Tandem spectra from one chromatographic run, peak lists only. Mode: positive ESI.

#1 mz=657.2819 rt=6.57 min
msms = [(100.1246, 12), (153.1317, 10), (212.0186, 13), (256.0443, 18), (268.0481, 16), (286.0552, 52), (287.0463, 9), (295.0385, 9), (334.1359, 8), (340.9901, 8), (377.8033, 8), (406.9517, 8), (414.7329, 10), (454.2426, 100), (455.2440, 40), (456.2446, 11), (469.0690, 29), (471.0667, 11), (487.0772, 39), (488.0754, 14), (508.9224, 9), (655.2706, 92)]

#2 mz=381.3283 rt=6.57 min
msms = [(111.0369, 5), (129.0495, 3), (143.0113, 4), (155.0125, 4), (183.0940, 4), (184.1459, 5), (186.9653, 4), (207.1176, 3), (229.0011, 3), (265.2734, 7), (277.3004, 4), (286.1228, 3), (297.1013, 3), (316.1664, 4), (339.1617, 10), (355.2140, 4), (357.1986, 4), (363.3172, 11), (365.2988, 3), (366.2992, 4), (370.8526, 4), (381.3294, 100)]

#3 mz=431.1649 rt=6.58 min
msms = [(113.9629, 88), (181.0515, 10), (183.0669, 14), (211.9354, 28), (287.1741, 27), (311.1786, 11), (329.1955, 15), (367.1225, 27), (369.1222, 15), (372.2166, 11), (385.1336, 50), (386.1372, 22), (390.1371, 44), (403.1442, 20), (405.1518, 14), (407.1647, 10), (408.1505, 100), (409.1484, 16), (410.1593, 17), (426.1862, 12), (429.3152, 16), (431.1641, 28)]

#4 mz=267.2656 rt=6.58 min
msms = [(97.0997, 29), (107.0833, 36), (153.1695, 17), (154.0948, 23), (180.9156, 27), (183.1166, 22), (197.1845, 34), (227.2043, 26), (231.2182, 34), (243.0606, 26), (267.2686, 100)]

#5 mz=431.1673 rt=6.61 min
msms = [(109.0949, 25), (113.9652, 83), (193.9189, 43), (211.9305, 38), (212.0684, 21), (218.0749, 22), (228.1249, 21), (229.9447, 31), (234.9426, 34), (239.1194, 21), (269.1536, 44), (283.8612, 27), (287.1671, 66), (369.1422, 22), (375.3200, 19), (385.1372, 67), (386.1332, 29), (390.1374, 38), (408.1550, 100), (409.1550, 25), (427.1578, 22), (429.3067, 25)]

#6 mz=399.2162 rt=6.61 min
msms = [(128.1449, 2), (143.0100, 2), (159.0074, 10), (172.1137, 2), (184.0694, 3), (188.9984, 2), (220.9373, 2), (246.0441, 3), (249.9243, 2), (263.2047, 3), (313.1785, 11), (321.2567, 2), (336.3155, 3), (339.3109, 3), (352.1827, 2), (361.1294, 3), (363.2640, 3), (379.0083, 4), (397.1161, 2), (397.2643, 3), (397.3206, 2), (399.2192, 100)]

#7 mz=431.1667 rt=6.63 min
msms = [(113.9631, 30), (131.9736, 11), (180.9789, 10), (193.9205, 7), (211.9305, 16), (228.9603, 7), (229.9444, 9), (231.0879, 8), (245.1213, 8), (269.1604, 15), (287.1620, 30), (329.2034, 9), (331.1893, 8), (342.1533, 8), (349.1124, 10), (367.1198, 17), (371.1827, 9), (385.1402, 12), (390.1274, 7), (408.1495, 27), (409.1727, 10), (429.3181, 100)]

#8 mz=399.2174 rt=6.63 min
msms = [(159.0064, 14), (161.1235, 4), (169.2000, 4), (184.0755, 17), (185.1185, 8), (264.2645, 6), (297.1798, 8), (308.1638, 11), (313.1776, 24), (314.1750, 5), (321.2426, 9), (322.2429, 5), (332.2013, 7), (337.1464, 7), (341.2152, 6), (343.2237, 7), (378.2018, 8), (380.3212, 10), (381.3040, 8), (391.1939, 6), (397.2499, 7), (399.2200, 100)]

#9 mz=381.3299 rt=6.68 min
msms = [(111.1306, 5), (121.1029, 4), (124.0382, 4), (125.0293, 5), (170.9803, 5), (174.9649, 5), (194.0566, 5), (197.0588, 3), (202.9894, 3), (203.9992, 3), (259.1306, 3), (305.2404, 5), (311.2677, 5), (319.2098, 5), (323.1574, 4), (358.2047, 3), (361.3111, 8), (362.2591, 6), (363.3158, 8), (364.3197, 4), (379.2423, 5), (381.3295, 100)]

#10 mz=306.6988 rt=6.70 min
msms = [(85.1006, 25), (121.0113, 29), (123.1182, 41), (127.1572, 26), (137.0156, 36), (143.0838, 23), (144.9589, 29), (161.9701, 22), (162.9647, 100), (171.0300, 38), (174.9925, 29), (198.9633, 32), (202.9951, 36), (204.9820, 70), (205.9728, 30), (234.9982, 40), (236.9998, 56), (241.1322, 78), (254.0064, 37), (254.0288, 24), (262.1211, 35), (289.2217, 25)]

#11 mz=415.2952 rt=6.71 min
msms = [(91.0376, 55), (105.0009, 38), (113.0538, 38), (120.9943, 62), (121.0304, 36), (149.0405, 38), (165.0401, 34), (179.1385, 36), (183.0494, 29), (184.0742, 100), (187.0286, 33), (239.1077, 29), (251.2478, 32), (259.1351, 55), (275.8877, 29), (285.1384, 26), (311.2858, 34), (320.1349, 33), (331.1676, 50), (354.1554, 26), (393.1954, 34), (413.2728, 34)]

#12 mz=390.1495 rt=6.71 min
msms = [(119.0879, 16), (159.1210, 17), (160.0831, 13), (160.9284, 14), (162.9230, 14), (180.9386, 100), (181.9370, 15), (182.9323, 64), (196.9698, 18), (199.9468, 15), (220.9548, 15), (283.1478, 21), (346.2038, 22), (349.1201, 26), (350.1284, 24), (351.1243, 18), (355.2989, 20), (359.2077, 14), (365.1345, 13), (366.1267, 14), (367.1372, 24), (369.1383, 19)]

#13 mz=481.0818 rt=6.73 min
msms = [(135.0627, 100), (174.0152, 22), (177.0887, 24), (184.0774, 37), (190.0154, 25), (238.1098, 25), (264.9053, 30), (328.2206, 22), (342.9965, 36), (344.9724, 80), (345.9744, 24), (346.0026, 21), (376.2186, 31), (387.0034, 43), (403.0285, 67), (405.0105, 86), (421.0423, 55), (422.0365, 29), (423.0249, 60), (458.1903, 23), (466.0583, 51), (479.2293, 71)]

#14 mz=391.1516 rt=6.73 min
msms = [(98.0666, 20), (120.9997, 46), (128.9615, 22), (177.0891, 22), (180.9394, 40), (203.0773, 23), (207.0961, 42), (212.9635, 19), (238.9717, 19), (283.1483, 39), (299.2489, 19), (301.0896, 19), (345.2089, 20), (347.1726, 23), (349.1290, 46), (349.1815, 32), (353.1998, 29), (367.1276, 21), (367.9932, 19), (369.1387, 18), (389.2970, 21), (391.1505, 100)]

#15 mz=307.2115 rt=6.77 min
msms = [(91.0433, 13), (97.9693, 14), (116.9115, 12), (121.0125, 33), (122.0833, 3), (131.9275, 14), (155.0170, 15), (160.0827, 14), (169.1150, 12), (201.0772, 5), (205.1102, 48), (207.1201, 11), (223.1218, 7), (239.1169, 14), (240.1221, 10), (247.1041, 14), (252.8829, 15), (289.2040, 32), (291.1977, 4), (297.7294, 17), (305.2433, 9), (307.2159, 100)]

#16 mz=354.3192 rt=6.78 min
msms = [(85.1183, 18), (101.0430, 17), (117.0746, 14), (129.0754, 17), (131.9787, 19), (133.9310, 20), (169.0499, 22), (186.2206, 14), (226.9916, 15), (262.1689, 18), (263.2400, 22), (313.9717, 15), (315.7036, 15), (331.3046, 100), (332.3074, 18), (332.3386, 15), (333.2945, 15), (335.2758, 20), (339.3008, 17), (344.7913, 15), (352.1801, 56), (354.3160, 65)]

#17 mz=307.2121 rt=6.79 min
msms = [(121.0162, 6), (183.0163, 8), (190.1577, 11), (191.1116, 14), (200.1059, 13), (206.9453, 11), (223.1297, 29), (233.9510, 14), (239.1132, 30), (241.0106, 11), (247.1761, 11), (266.8714, 12), (266.9354, 12), (267.1371, 14), (267.8178, 13), (268.0162, 14), (285.1210, 13), (289.2106, 9), (290.2042, 16), (305.1803, 10), (305.2415, 33), (307.2094, 100)]

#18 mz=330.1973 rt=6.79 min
msms = [(115.0580, 9), (119.0847, 87), (120.0879, 11), (121.0116, 9), (137.0076, 20), (157.0980, 9), (191.0789, 9), (192.0899, 14), (217.1009, 11), (223.1136, 9), (235.0042, 9), (237.1230, 20), (239.1187, 17), (264.0030, 10), (289.1576, 15), (289.2074, 11), (307.2168, 10), (308.2126, 9), (315.1769, 100), (316.1747, 28), (328.3086, 12), (330.1995, 53)]

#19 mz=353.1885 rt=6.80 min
msms = [(107.0872, 100), (117.0662, 64), (131.0911, 70), (149.0536, 100), (195.2036, 71), (197.0064, 63), (201.0119, 52), (218.8480, 48), (247.9983, 58), (253.2329, 56), (263.1841, 92), (264.1886, 56), (269.8707, 59), (312.1683, 73), (328.6655, 55), (329.1833, 60), (331.1950, 62), (335.3005, 57), (335.3170, 62), (337.1569, 99), (337.2904, 65), (342.2372, 67)]

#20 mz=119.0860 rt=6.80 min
msms = [(91.0538, 44), (119.0860, 100)]

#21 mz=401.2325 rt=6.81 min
msms = [(101.0003, 3), (145.0383, 3), (149.0432, 3), (159.0083, 4), (172.9567, 3), (184.0720, 6), (235.0701, 3), (257.2108, 5), (261.0520, 3), (264.2674, 4), (280.2609, 4), (329.1978, 3), (357.3331, 3), (362.2362, 3), (367.2748, 3), (369.1518, 3), (383.3213, 3), (399.1646, 3), (399.2149, 11), (399.2574, 3), (399.3038, 4), (401.2327, 100)]

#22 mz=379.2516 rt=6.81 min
msms = [(99.1151, 10), (108.0837, 12), (113.1294, 13), (120.9931, 14), (123.0024, 10), (126.0548, 12), (163.0423, 10), (175.0437, 100), (178.9963, 10), (193.0532, 57), (199.0591, 10), (209.9399, 13), (229.1616, 12), (247.1406, 10), (313.1383, 11), (313.3307, 11), (319.2514, 11), (335.3009, 10), (339.0833, 10), (356.2055, 10), (361.2485, 12), (376.2029, 11)]

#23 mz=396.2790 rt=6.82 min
msms = [(103.0212, 28), (123.1178, 11), (139.0064, 14), (156.0220, 15), (160.0486, 13), (175.0421, 100), (177.0430, 13), (180.0203, 10), (184.0731, 19), (193.0547, 36), (205.9547, 12), (206.9531, 14), (229.0545, 11), (264.2754, 12), (278.0188, 14), (283.2026, 11), (351.1701, 10), (361.2455, 54), (362.2646, 11), (374.1981, 10), (385.3500, 10), (394.2773, 11)]

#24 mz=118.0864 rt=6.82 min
msms = [(108.9158, 7), (118.0868, 100)]

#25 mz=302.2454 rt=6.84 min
msms = [(115.0361, 11), (133.9249, 8), (166.0824, 9), (171.9833, 12), (172.9608, 13), (189.8853, 12), (190.9542, 14), (194.9374, 22), (227.0917, 20), (236.9170, 20), (243.0668, 13), (255.1534, 12), (269.8975, 13), (278.9836, 13), (285.1618, 11), (298.2289, 5), (299.8885, 19), (302.2422, 100)]

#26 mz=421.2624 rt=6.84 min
msms = [(97.0650, 32), (100.0304, 25), (114.9663, 36), (127.0202, 33), (145.0316, 30), (155.0030, 31), (175.0465, 60), (184.0715, 53), (194.0566, 44), (197.1173, 42), (199.0423, 33), (217.0532, 73), (239.1610, 42), (242.8902, 30), (267.2651, 26), (284.9741, 29), (315.1577, 28), (358.1971, 25), (361.2385, 100), (401.2913, 30), (403.2543, 39), (419.2330, 38)]

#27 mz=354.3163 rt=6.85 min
msms = [(99.0724, 27), (111.0793, 30), (113.0777, 47), (131.0884, 31), (151.0739, 21), (183.1340, 37), (197.8769, 39), (223.0872, 19), (239.0745, 24), (251.2323, 21), (295.2945, 23), (295.8530, 22), (306.2903, 29), (313.2905, 55), (313.3365, 26), (331.3012, 81), (332.3084, 22), (335.1182, 29), (335.3086, 47), (336.2899, 31), (352.3177, 100), (354.3152, 90)]

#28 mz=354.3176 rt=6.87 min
msms = [(85.1012, 60), (107.0826, 54), (109.0910, 59), (113.0751, 48), (114.9976, 93), (121.0749, 48), (131.0896, 51), (155.1419, 70), (163.1551, 78), (182.0477, 60), (185.1162, 53), (187.1394, 47), (191.1213, 59), (210.1783, 65), (279.2379, 50), (295.2954, 52), (309.0815, 48), (312.1369, 49), (336.3102, 100), (341.1154, 62), (349.3180, 46), (352.3205, 94)]

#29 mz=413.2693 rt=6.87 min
msms = [(95.0843, 11), (130.0540, 10), (135.1156, 12), (141.9610, 10), (171.0195, 13), (172.0514, 13), (173.0591, 17), (182.0027, 10), (200.0321, 12), (218.0571, 12), (225.1447, 14), (226.2227, 10), (265.2577, 12), (307.1725, 14), (327.1840, 10), (334.1533, 9), (386.2376, 26), (389.7660, 13), (403.1784, 9), (409.2138, 10), (411.2260, 19), (413.2688, 100)]

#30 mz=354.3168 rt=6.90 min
msms = [(96.9876, 24), (143.0860, 18), (155.1042, 17), (156.1003, 15), (156.1396, 46), (180.0083, 21), (184.0678, 23), (198.9873, 16), (232.0925, 18), (261.9592, 15), (285.1665, 24), (298.9419, 18), (304.1826, 17), (307.1610, 21), (308.0885, 19), (331.2993, 100), (332.2145, 79), (332.3036, 26), (333.2811, 26), (335.2932, 17), (352.3174, 56), (354.3181, 64)]

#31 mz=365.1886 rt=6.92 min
msms = [(170.9915, 23), (177.0197, 19), (179.0020, 18), (179.0255, 18), (191.0520, 14), (195.0254, 16), (229.0676, 14), (257.0913, 18), (281.1212, 18), (283.1339, 78), (285.1368, 22), (300.1281, 14), (301.1482, 67), (311.1721, 15), (319.1544, 100), (320.1617, 22), (321.1502, 20), (324.1594, 53), (325.2188, 16), (342.1713, 83), (344.1707, 25), (365.1833, 23)]

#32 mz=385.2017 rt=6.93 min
msms = [(132.9929, 10), (137.1352, 11), (139.1437, 14), (157.0245, 12), (187.0159, 16), (199.0420, 15), (225.0526, 9), (225.1480, 7), (238.1589, 14), (252.0078, 8), (268.1651, 10), (285.0580, 8), (303.1804, 28), (313.2940, 12), (314.9243, 7), (319.1587, 8), (319.2784, 14), (323.2206, 14), (371.2492, 12), (383.1625, 12), (383.2250, 9), (385.1989, 100)]

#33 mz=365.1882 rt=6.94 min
msms = [(115.1157, 27), (136.0224, 22), (156.9763, 26), (177.0280, 31), (224.9596, 27), (227.0545, 39), (229.0692, 33), (253.0866, 25), (263.1997, 25), (279.1260, 29), (281.1091, 32), (283.1332, 100), (299.1450, 27), (301.1432, 81), (319.1570, 71), (323.2482, 23), (324.1612, 40), (328.1566, 22), (342.1747, 27), (344.1816, 25), (348.3321, 24), (363.3012, 42)]

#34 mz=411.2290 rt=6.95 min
msms = [(102.9833, 91), (111.1124, 29), (120.9937, 39), (121.0640, 27), (135.0102, 61), (167.0723, 29), (170.0272, 81), (193.0156, 81), (207.0318, 100), (216.0296, 28), (225.0401, 30), (243.0413, 25), (244.0353, 30), (288.9709, 26), (289.1799, 28), (368.2368, 30), (386.0391, 24), (392.1777, 22), (393.2296, 79), (394.2323, 26), (395.2593, 22), (409.3736, 23)]

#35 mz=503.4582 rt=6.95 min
msms = [(95.0477, 8), (123.1167, 33), (159.1032, 8), (163.0070, 6), (196.1015, 5), (203.0825, 7), (211.0330, 7), (280.2567, 7), (308.2131, 7), (318.0357, 7), (335.2880, 5), (363.1430, 6), (402.3651, 6), (417.1951, 5), (430.3642, 17), (431.3630, 9), (450.4973, 6), (456.2004, 7), (472.8018, 6), (497.7267, 6), (501.1926, 6), (503.4551, 100)]

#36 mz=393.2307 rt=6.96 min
msms = [(102.9892, 41), (120.9952, 82), (135.0111, 100), (141.1235, 19), (168.0012, 12), (177.0813, 17), (184.0672, 29), (193.0135, 31), (195.0198, 12), (207.0344, 33), (208.1041, 21), (225.0376, 12), (285.1808, 17), (286.1725, 13), (307.1990, 12), (308.8736, 13), (311.1694, 12), (313.1351, 15), (329.1396, 13), (335.1943, 13), (350.2288, 16), (391.1934, 18)]

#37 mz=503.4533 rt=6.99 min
msms = [(111.0544, 7), (120.9936, 11), (123.1036, 6), (123.1196, 13), (141.0865, 11), (172.8899, 8), (196.1373, 6), (223.0357, 6), (340.9859, 10), (383.0349, 6), (387.2419, 7), (390.9992, 6), (396.3374, 6), (416.8046, 5), (430.3616, 21), (433.1958, 6), (435.6629, 6), (446.8275, 6), (500.4747, 5), (501.2977, 8), (501.4376, 9), (503.4562, 100)]

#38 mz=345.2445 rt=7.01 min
msms = [(85.1040, 11), (87.0266, 32), (97.1019, 29), (102.9850, 16), (111.1148, 8), (117.0358, 8), (120.9951, 100), (121.0220, 15), (137.1347, 8), (139.0031, 12), (156.1396, 10), (159.0472, 21), (197.0596, 12), (289.1843, 11), (290.1848, 9), (307.2394, 8), (307.2894, 8), (311.6854, 11), (327.2462, 8), (329.2982, 12), (343.1667, 12), (343.2591, 12)]

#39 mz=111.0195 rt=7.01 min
msms = [(87.0015, 100)]

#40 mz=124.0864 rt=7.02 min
msms = [(113.9636, 13), (115.9587, 22), (124.0850, 100)]

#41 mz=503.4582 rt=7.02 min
msms = [(123.1177, 22), (123.1513, 12), (151.1072, 14), (153.0976, 13), (179.1032, 14), (221.1513, 12), (233.0883, 21), (249.1758, 11), (257.2137, 16), (283.0367, 14), (332.9326, 11), (364.3154, 12), (369.0430, 11), (430.4202, 13), (431.3708, 19), (431.4001, 13), (433.1812, 13), (458.3220, 12), (465.1603, 11), (469.3033, 11), (486.3476, 11), (503.4527, 100)]

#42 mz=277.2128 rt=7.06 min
msms = [(90.9757, 11), (149.0223, 6), (183.0126, 9), (193.9238, 13), (193.9745, 14), (195.9133, 9), (205.0891, 13), (223.0045, 15), (232.2073, 14), (253.0838, 11), (277.2107, 100)]

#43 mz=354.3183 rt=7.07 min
msms = [(93.0365, 23), (113.0748, 31), (127.9889, 26), (161.0958, 22), (176.1325, 25), (201.0814, 30), (227.0392, 20), (230.8725, 24), (231.9958, 18), (249.1796, 18), (265.8462, 20), (281.2613, 24), (292.2895, 18), (295.3211, 20), (313.2914, 46), (315.2261, 25), (331.3062, 100), (332.3125, 32), (333.2834, 16), (337.1909, 38), (338.3434, 18), (354.3191, 81)]

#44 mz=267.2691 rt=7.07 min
msms = [(83.0845, 18), (95.0844, 23), (97.1001, 36), (135.0251, 16), (155.1424, 19), (181.1606, 16), (223.0023, 15), (226.0347, 17), (249.2280, 18), (267.2729, 100)]

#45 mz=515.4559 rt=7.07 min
msms = [(123.1215, 14), (167.1131, 14), (173.1412, 12), (190.9998, 16), (193.1003, 14), (257.2655, 60), (260.1612, 12), (297.2855, 12), (300.2222, 11), (372.2621, 19), (376.3242, 16), (395.1281, 12), (437.0762, 12), (442.3686, 35), (443.3823, 18), (445.3958, 19), (455.2508, 14), (457.2650, 15), (461.1402, 12), (469.9857, 16), (513.2977, 13), (515.4572, 100)]

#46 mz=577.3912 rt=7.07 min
msms = [(120.9920, 20), (135.0096, 62), (140.1455, 20), (224.9896, 28), (228.1202, 36), (239.0046, 26), (240.9825, 35), (254.9928, 29), (256.9797, 31), (267.1872, 22), (295.1584, 21), (321.2147, 26), (321.2441, 36), (323.2535, 28), (324.1012, 28), (339.0889, 23), (339.1741, 23), (425.2059, 20), (493.2697, 32), (495.2773, 26), (510.3018, 40), (577.3904, 100)]

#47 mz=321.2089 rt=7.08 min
msms = [(85.0989, 8), (97.0990, 4), (102.9844, 27), (107.0614, 8), (111.1159, 4), (120.9936, 100), (121.0327, 7), (134.9256, 4), (135.0104, 63), (136.9870, 5), (153.0145, 4), (155.0208, 5), (164.9004, 7), (167.1727, 5), (172.9998, 6), (205.1909, 4), (278.2474, 13), (279.8632, 4), (283.2414, 4), (290.2021, 5), (301.2532, 6), (305.2203, 4)]

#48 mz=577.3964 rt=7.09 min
msms = [(123.1286, 20), (224.9895, 66), (225.9893, 40), (226.9906, 26), (237.9822, 23), (239.0050, 100), (240.9804, 30), (268.0391, 21), (309.0710, 33), (323.0984, 20), (325.0800, 48), (332.0557, 20), (339.0957, 57), (343.0708, 32), (367.1075, 22), (477.2688, 33), (494.2629, 22), (495.2738, 20), (509.2829, 37), (510.3030, 48), (525.9993, 21), (577.3948, 68)]

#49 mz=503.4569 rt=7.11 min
msms = [(123.1154, 8), (216.0486, 2), (272.0370, 1), (273.1416, 1), (285.9203, 1), (290.0527, 3), (330.1713, 1), (364.3175, 12), (365.3240, 4), (366.3355, 5), (402.3682, 2), (404.3895, 2), (405.3472, 1), (430.3667, 33), (431.3691, 14), (432.3793, 15), (433.3804, 3), (458.2364, 4), (486.2274, 2), (496.3153, 1), (501.2819, 2), (503.4566, 100)]

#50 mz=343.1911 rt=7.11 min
msms = [(107.0173, 99), (123.1134, 65), (141.1206, 67), (177.1187, 73), (193.9657, 65), (217.0390, 100), (219.1709, 66), (240.9053, 85), (241.2428, 43), (247.1706, 60), (261.1590, 32), (262.9984, 69), (281.2669, 68), (301.2129, 44), (323.1202, 90), (327.2788, 95), (328.1412, 66), (341.2504, 40)]

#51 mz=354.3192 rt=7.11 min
msms = [(97.0617, 10), (99.0679, 14), (113.0779, 11), (126.1004, 14), (169.1219, 12), (195.1719, 12), (220.1828, 14), (243.2179, 10), (253.2825, 12), (258.8549, 11), (264.2809, 10), (296.2761, 10), (299.2666, 10), (313.2928, 19), (320.3120, 11), (321.2750, 13), (331.1540, 16), (331.3027, 67), (332.3089, 51), (335.2943, 20), (338.3455, 15), (354.3186, 100)]

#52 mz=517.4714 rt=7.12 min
msms = [(85.0909, 5), (123.1151, 17), (125.0702, 7), (142.0681, 8), (155.1053, 5), (167.0884, 5), (184.0740, 7), (254.0008, 6), (278.2388, 5), (291.1053, 5), (333.3111, 6), (349.9776, 6), (376.3263, 8), (379.3619, 5), (433.1124, 7), (443.2853, 6), (444.3774, 11), (445.3931, 5), (451.1584, 6), (454.1812, 6), (515.4520, 59), (517.4736, 100)]

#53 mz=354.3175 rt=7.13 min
msms = [(99.0612, 13), (101.0620, 11), (129.0911, 17), (186.9807, 13), (207.1796, 11), (222.0514, 11), (239.1957, 11), (245.2287, 11), (251.1789, 14), (291.0969, 10), (291.1352, 11), (297.0989, 9), (299.2516, 19), (313.2951, 29), (330.1662, 11), (331.2975, 68), (332.3016, 41), (336.2332, 10), (338.3295, 13), (338.3516, 12), (352.3202, 14), (354.3211, 100)]

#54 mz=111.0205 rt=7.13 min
msms = [(88.0082, 33), (98.0110, 21), (100.0135, 100), (111.0167, 49)]

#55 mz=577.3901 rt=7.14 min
msms = [(124.0889, 31), (165.1595, 33), (224.9873, 100), (226.9981, 28), (228.1270, 31), (238.9668, 75), (239.0041, 76), (240.9840, 42), (268.9802, 44), (293.2189, 30), (296.1634, 41), (325.1260, 33), (326.0840, 28), (380.2193, 59), (392.3156, 31), (409.1686, 38), (434.2957, 33), (495.2809, 88), (509.2943, 50), (510.3050, 31), (561.3732, 34), (577.3871, 96)]

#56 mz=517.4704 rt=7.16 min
msms = [(81.0706, 8), (115.9567, 9), (123.1148, 21), (164.0726, 7), (175.1039, 9), (179.1497, 6), (181.1258, 7), (185.1087, 7), (191.1241, 6), (222.1566, 6), (256.2714, 6), (284.0073, 7), (303.3083, 6), (329.2766, 6), (350.2530, 7), (391.9384, 6), (442.3824, 6), (444.3804, 19), (485.3315, 7), (514.4590, 6), (515.4623, 52), (517.4704, 100)]

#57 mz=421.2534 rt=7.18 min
msms = [(109.0749, 9), (140.0789, 6), (173.9943, 7), (179.0327, 7), (183.1368, 7), (207.0954, 13), (239.9626, 6), (255.1623, 7), (279.1887, 6), (329.1551, 9), (341.1771, 7), (357.1825, 8), (373.2137, 6), (382.1880, 8), (382.2128, 9), (388.2728, 6), (391.3441, 8), (399.2139, 7), (405.2537, 9), (407.1843, 10), (419.4353, 7), (421.2576, 100)]

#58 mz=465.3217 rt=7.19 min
msms = [(123.1144, 18), (154.9747, 8), (155.0748, 7), (184.0715, 17), (186.9150, 7), (195.1015, 8), (223.0538, 7), (224.0710, 8), (240.0071, 10), (261.1194, 11), (262.1179, 7), (275.1243, 8), (277.0923, 13), (279.1230, 9), (297.0961, 8), (313.2711, 7), (320.1418, 12), (371.2686, 7), (388.3557, 10), (395.2068, 6), (463.3673, 8), (465.3184, 100)]

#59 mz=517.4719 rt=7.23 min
msms = [(123.1163, 4), (124.0723, 2), (137.1362, 2), (174.9869, 2), (177.1613, 2), (194.1357, 2), (282.9612, 3), (291.2600, 2), (361.3094, 4), (378.3370, 5), (379.3384, 3), (442.3607, 4), (444.3831, 15), (445.3834, 6), (455.1814, 3), (455.3362, 2), (476.3910, 2), (479.1971, 2), (515.3146, 2), (515.3804, 3), (515.4609, 13), (517.4719, 100)]

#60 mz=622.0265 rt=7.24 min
msms = [(184.0742, 3), (211.0667, 3), (216.0431, 4), (227.9304, 4), (228.9140, 4), (245.9397, 6), (248.9797, 3), (252.9325, 4), (260.0688, 3), (289.9511, 3), (325.2504, 3), (338.1817, 4), (341.1610, 5), (343.9737, 3), (378.3421, 4), (540.0018, 8), (558.0148, 7), (578.4257, 4), (603.1003, 3), (605.3507, 3), (620.4065, 3), (622.0300, 100)]

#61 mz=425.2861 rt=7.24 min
msms = [(107.0854, 7), (169.9958, 7), (186.0345, 10), (203.0732, 9), (236.0646, 12), (263.1548, 6), (296.1461, 12), (302.1507, 14), (307.1949, 24), (308.2004, 9), (315.1582, 9), (315.1823, 9), (342.1797, 8), (352.9740, 10), (368.1312, 9), (370.2525, 6), (383.1741, 8), (383.2101, 7), (389.2711, 10), (401.1870, 10), (417.0826, 6), (425.2849, 100)]

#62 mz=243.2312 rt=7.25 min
msms = [(89.0575, 66), (95.0813, 60), (103.0749, 70), (103.0865, 79), (117.9774, 67), (139.1131, 79), (156.9890, 59), (186.0513, 24), (215.1307, 59), (223.2046, 100), (226.1034, 68), (226.1807, 67), (227.1236, 90)]

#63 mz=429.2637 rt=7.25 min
msms = [(85.1008, 5), (182.1616, 3), (184.0747, 12), (196.1319, 5), (200.0420, 5), (215.8824, 5), (262.0818, 5), (299.8098, 5), (307.1337, 4), (307.2273, 7), (342.0273, 3), (348.1881, 5), (371.1844, 4), (386.2449, 1), (389.3004, 6), (390.2673, 4), (408.2802, 8), (427.2349, 10), (427.3365, 4), (427.4630, 5), (429.2636, 100)]

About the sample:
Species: Homo sapiens
Acquired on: maXis
Preparation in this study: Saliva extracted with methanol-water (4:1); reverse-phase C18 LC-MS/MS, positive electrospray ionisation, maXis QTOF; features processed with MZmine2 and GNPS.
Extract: methanol-water (4:1)
Method: C18 reverse phase, ESI positive, maXis
Clinical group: severe dental caries
Dentition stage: Mixed
Material: saliva
Dataset: Children Saliva
Repository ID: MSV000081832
